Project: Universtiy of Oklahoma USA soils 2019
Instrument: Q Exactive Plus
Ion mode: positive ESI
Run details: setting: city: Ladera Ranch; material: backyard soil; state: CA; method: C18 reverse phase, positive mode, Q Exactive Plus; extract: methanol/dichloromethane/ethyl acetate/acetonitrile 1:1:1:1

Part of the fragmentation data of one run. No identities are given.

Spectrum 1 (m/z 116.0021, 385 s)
56.9657:114
60.0451:25
70.0657:1000
71.0497:30
74.0242:47
74.0607:35
79.8727:26
88.0762:37
98.0605:29

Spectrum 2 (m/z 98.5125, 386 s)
56.9655:1000
57.0454:22
70.0660:13
81.0450:11

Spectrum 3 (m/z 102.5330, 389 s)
56.9655:1000
70.0131:165
79.0184:387
88.0236:214

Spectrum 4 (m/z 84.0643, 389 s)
56.0502:1000

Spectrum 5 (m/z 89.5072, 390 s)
61.0290:270
72.0449:121
72.0812:1000

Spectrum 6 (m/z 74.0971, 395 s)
56.0501:132
57.0341:64
57.0706:14
64.0012:9
70.9900:16
70.9934:23
74.0969:1000

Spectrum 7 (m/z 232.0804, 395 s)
53.0392:38
56.9654:146
84.9601:93
95.0494:75
105.0337:1000
125.9864:18
163.0753:12
179.0014:81
197.0120:382
209.0647:46
215.0226:111
220.0274:85

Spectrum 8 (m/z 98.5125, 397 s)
56.0501:19
56.9655:1000
57.0454:23
70.0657:22
71.0123:28

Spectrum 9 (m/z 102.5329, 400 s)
56.9655:1000
70.0131:144
79.0183:466
88.0234:217

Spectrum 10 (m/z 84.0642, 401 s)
56.0502:1000
67.9253:51

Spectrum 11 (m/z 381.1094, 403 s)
79.0481:408
171.0622:1000
230.1377:481
301.8046:450

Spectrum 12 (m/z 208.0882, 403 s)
56.9654:27
84.9601:1000
91.0543:10
102.9705:161
120.9808:33
125.9862:187
143.9967:260
162.0070:17
163.9619:13
167.0126:91
174.9847:12
176.0670:12
184.9688:24

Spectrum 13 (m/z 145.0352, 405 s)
60.9872:29
62.9297:153
70.9920:26
78.9974:62
80.9931:12
84.9601:29
97.0078:109
99.0035:17
102.0132:14
103.9558:48
104.0089:15
120.0234:15
121.9662:333
122.0192:1000
140.0294:28
145.0350:245

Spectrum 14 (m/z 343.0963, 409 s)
56.9655:771
105.0338:141
129.0222:148
131.0380:203
147.0329:141
149.0483:364
163.0753:105
167.0593:89
179.0021:75
181.0172:69
197.0121:346
235.0635:139
249.1317:87
253.0741:808
271.0845:324
276.0902:168
279.0535:572
297.0638:1000
302.0692:327
315.0751:65
320.0797:226
343.0959:63

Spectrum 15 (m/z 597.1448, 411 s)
56.9655:101
84.9601:41
239.0220:152
257.0329:114
269.0499:28
285.0433:112
309.0439:111
327.0523:244
345.0635:957
350.0681:49
363.0729:232
368.0780:185
387.0880:33
415.0844:127
425.9214:27
433.0993:41
438.1004:47
443.0789:148
461.0903:25
551.1370:1000
569.1481:53
592.1592:30

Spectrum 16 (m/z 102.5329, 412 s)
56.9655:1000
70.0131:75
79.0184:367
88.0235:186

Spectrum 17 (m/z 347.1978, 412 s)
56.9655:126
74.9740:35
84.0017:34
91.0545:71
149.8279:37
243.1029:39
265.1588:46
284.0876:49
284.8384:40
293.0926:44
329.1987:38
344.7273:33
345.0596:56
347.1965:1000

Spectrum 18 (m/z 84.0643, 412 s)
56.0502:1000
71.8870:80

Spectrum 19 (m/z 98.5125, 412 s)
56.9655:1000
57.0454:79

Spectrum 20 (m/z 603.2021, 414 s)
103.0548:50
105.0338:46
131.0490:315
153.0330:37
155.0490:35
171.0434:37
175.0383:81
181.0131:34
199.0390:84
199.0748:48
227.0694:117
241.0492:997
241.0735:48
251.0323:46
259.0586:252
269.0437:267
287.0543:92
329.0804:505
329.1172:35
345.1113:1000
347.0912:147
433.1423:615

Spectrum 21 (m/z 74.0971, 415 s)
56.0502:123
57.0342:71
57.0705:17
69.8771:52
69.8812:38
74.0970:1000

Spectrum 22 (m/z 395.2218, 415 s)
59.0058:41
69.0705:80
79.9891:39
91.0545:59
101.8864:38
119.0859:47
141.0700:52
151.0383:47
153.0548:41
153.0696:82
181.0644:171
185.0960:97
199.0750:555
213.0905:618
227.0700:1000
241.0854:300
259.0958:109
317.1587:49
329.0667:42
377.2107:49
387.4470:43
395.2159:652

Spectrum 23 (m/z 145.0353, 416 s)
60.9873:20
62.9296:214
78.9975:68
84.9602:55
97.0079:181
103.9558:63
104.0087:15
120.0235:20
121.9662:581
122.0193:1000
136.8425:13
140.0297:50
145.0352:311

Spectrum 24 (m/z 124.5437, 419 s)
83.0608:1000
84.0449:215
84.0561:239
107.0606:244

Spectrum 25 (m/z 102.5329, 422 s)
56.9655:1000
69.9529:18
70.0131:123
71.0123:15
71.0160:70
79.0183:391
88.0235:215
92.9721:16
97.0290:19

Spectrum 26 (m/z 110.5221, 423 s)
55.9351:11
56.9655:76
60.0451:46
69.0452:50
70.0658:15
72.9377:68
77.9992:133
78.9992:10
79.0182:30
83.0609:15
87.0044:1000
88.0046:188
88.0235:80
90.0083:11
90.9480:45
93.0452:11
96.0096:111
97.0098:118
99.0139:61
108.9585:11

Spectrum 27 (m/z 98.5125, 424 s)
56.0502:24
56.9655:1000
57.0454:43
70.0657:40
70.9727:20

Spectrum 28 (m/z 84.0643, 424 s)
56.0502:1000
63.9503:52
67.0547:64
70.9277:240

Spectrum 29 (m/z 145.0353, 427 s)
60.9871:61
62.9297:371
78.9976:61
84.9603:32
97.0079:132
103.9558:119
104.0085:18
120.0232:18
121.9662:820
122.0192:1000
140.0296:25
145.0350:271

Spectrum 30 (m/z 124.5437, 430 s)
83.0608:1000
84.0448:119
84.0561:219
107.0606:259

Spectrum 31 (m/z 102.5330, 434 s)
56.9655:1000
70.0129:115
79.0184:476
88.0235:209

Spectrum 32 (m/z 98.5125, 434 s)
55.0549:36
56.9655:1000
57.0455:103
70.0657:37

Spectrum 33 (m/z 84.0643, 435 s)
56.0502:1000
60.0770:64
71.0184:247

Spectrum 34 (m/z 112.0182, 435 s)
56.9655:107
69.9112:372
77.0134:321
86.0184:118
89.0024:1000
98.0077:376
100.0116:53
112.0184:100

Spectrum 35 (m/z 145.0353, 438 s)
62.9297:462
69.9429:128
84.9602:26
97.0081:110
103.9558:104
121.9662:1000
122.0194:663
145.0349:224

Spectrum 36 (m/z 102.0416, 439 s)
56.9655:1000
70.0079:61
70.0132:112
79.0184:492
88.0235:193

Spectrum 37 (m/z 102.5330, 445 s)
56.9655:1000
70.0131:102
79.0184:486
88.0236:181
91.0279:22
92.1068:16

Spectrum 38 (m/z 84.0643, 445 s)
56.0501:1000
71.8885:133

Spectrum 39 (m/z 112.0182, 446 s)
56.9655:289
68.0083:117
77.0134:231
79.9972:63
84.0452:74
89.0023:891
97.0099:99
98.0076:1000
100.0117:114
100.0289:73
112.0180:333

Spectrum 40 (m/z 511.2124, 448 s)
91.0547:152
102.0408:11
105.0697:16
115.0544:23
121.0648:11
134.9873:12
203.0694:15
231.0640:136
301.1065:32
317.1161:181
345.1116:314
363.1223:569
367.2263:15
433.1640:1000
440.8921:16
511.2102:74

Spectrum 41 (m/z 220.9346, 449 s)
64.9826:22
81.0701:29
90.9771:1000
91.0545:20
95.0858:25
105.0700:26
107.0587:25
107.0859:48
109.1018:25
117.0607:20
119.0854:31
123.1180:24
133.1014:21
147.1171:29
164.9013:24
174.9846:91
183.9775:24
188.7729:21
198.0016:32
203.1794:47

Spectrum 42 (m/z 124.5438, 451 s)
83.0608:1000
84.0449:156
84.0559:218
107.0605:222

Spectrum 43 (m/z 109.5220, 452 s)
67.0548:24
68.9936:11
69.0454:53
72.9377:38
74.9981:11
77.9992:156
81.0700:12
86.0067:38
87.0045:1000
90.9483:23
93.0454:13
96.0096:130
98.0136:41

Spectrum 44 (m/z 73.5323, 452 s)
56.0502:1000
57.0343:177
65.0848:115

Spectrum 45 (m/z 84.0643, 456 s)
56.0502:1000
60.8874:78

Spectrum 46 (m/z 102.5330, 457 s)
56.9655:1000
70.0132:120
71.8897:30
79.0184:355
88.0236:162

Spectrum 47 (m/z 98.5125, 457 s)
56.9655:1000
57.0454:218
70.0656:95
81.0452:46

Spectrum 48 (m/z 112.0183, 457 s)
77.0135:225
84.0815:77
87.8767:42
88.0046:91
89.0024:1000
98.0075:789
112.0184:295

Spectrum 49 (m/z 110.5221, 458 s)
55.9353:12
56.9655:51
60.0450:20
69.0453:95
70.0291:15
70.0341:60
70.0404:14
70.0657:13
72.9377:73
77.9992:151
79.0184:18
83.0497:11
83.0607:14
87.0045:1000
88.0046:429
88.0232:61
90.9480:43
93.0452:43
96.0097:110
97.0098:271
99.0139:99
105.0147:11

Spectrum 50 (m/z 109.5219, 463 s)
67.0548:35
68.0501:13
69.0453:67
72.9376:50
74.9982:26
77.9992:141
82.0655:11
86.0069:41
87.0044:1000
90.9480:28
93.0453:25
96.0096:97
98.0137:59

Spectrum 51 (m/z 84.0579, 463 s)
56.0502:505
84.0560:1000

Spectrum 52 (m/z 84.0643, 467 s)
56.0503:1000
67.0186:54
67.0718:51

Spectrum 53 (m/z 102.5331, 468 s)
56.9655:1000
62.9777:17
70.0130:97
79.0183:390
88.0235:168

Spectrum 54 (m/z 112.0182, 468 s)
56.9656:51
61.8900:28
68.0078:28
70.0660:29
77.0133:40
88.0049:100
89.0023:1000
95.0240:37
98.0076:598
101.0118:47
112.0183:322

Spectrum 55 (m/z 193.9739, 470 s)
58.0658:283
107.0494:166
135.0441:1000
176.0701:13

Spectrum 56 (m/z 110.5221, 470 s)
55.9352:14
56.9654:42
57.9357:13
60.0450:19
68.9940:17
69.0453:98
70.0295:18
70.0403:12
70.0657:21
72.9376:82
77.9991:124
78.9993:14
79.0182:10
83.0607:40
87.0044:1000
88.0046:557
90.9482:36
93.0449:22
96.0097:131
97.0098:285
99.0141:71
108.9587:13

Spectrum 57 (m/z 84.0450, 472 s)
56.0502:195
84.0449:1000

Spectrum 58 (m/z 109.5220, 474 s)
67.0547:41
69.0454:66
72.9375:53
74.9981:17
77.9993:147
81.0703:10
86.0068:59
87.0044:1000
89.0089:10
90.9483:29
93.0451:29
96.0096:139
98.0139:98

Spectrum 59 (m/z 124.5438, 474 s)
83.0608:1000
84.0449:143
84.0560:201
107.0606:264

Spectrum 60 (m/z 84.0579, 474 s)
56.0502:457
84.0559:1000
